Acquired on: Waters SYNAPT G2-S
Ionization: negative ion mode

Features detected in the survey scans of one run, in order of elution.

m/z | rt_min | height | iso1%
124.007 | 0.72 | 3.7e4 | -
342.108 | 0.79 | 5.5e4 | -
179.055 | 0.79 | 2.9e4 | -
124.991 | 0.79 | 1.0e4 | -
221.065 | 0.79 | 6.8e3 | -
116.071 | 0.85 | 1.5e4 | -
151.026 | 1.11 | 1.5e5 | -
134.047 | 1.11 | 3.4e4 | -
243.060 | 1.17 | 1.2e4 | 14
180.066 | 1.24 | 3.7e4 | 9
202.047 | 1.24 | 6.3e3 | -
283.161 | 1.37 | 4.0e4 | 11
256.114 | 1.37 | 1.2e4 | 12
130.087 | 1.43 | 5.1e4 | 7
156.066 | 1.43 | 6.2e3 | -
198.074 | 1.49 | 1.7e4 | 10
267.071 | 1.56 | 5.0e4 | 11
420.142 | 1.56 | 6.3e3 | -
282.081 | 1.62 | 7.2e3 | -
182.045 | 1.69 | 9.7e3 | 6
187.108 | 1.75 | 6.4e3 | 11
112.985 | 2.06 | 6.9e3 | -
174.955 | 2.06 | 6.7e3 | -
222.039 | 2.19 | 6.3e3 | -
156.066 | 2.26 | 6.8e3 | -
134.047 | 2.32 | 7.8e3 | -
164.071 | 2.58 | 7.9e4 | 9
351.128 | 2.58 | 3.3e4 | 16
232.057 | 2.58 | 3.1e4 | 10
147.045 | 2.58 | 1.2e4 | 13
294.026 | 2.58 | 6.8e3 | 14
144.045 | 2.82 | 2.6e4 | 9
188.034 | 2.82 | 7.5e3 | -
215.138 | 3.02 | 1.7e4 | 11
562.227 | 3.02 | 1.1e4 | -
283.125 | 3.02 | 6.4e3 | 6
129.055 | 3.02 | 6.3e3 | -
432.167 | 3.08 | 8.2e4 | 19
218.102 | 3.08 | 1.6e4 | -
398.181 | 3.08 | 7.5e3 | 22
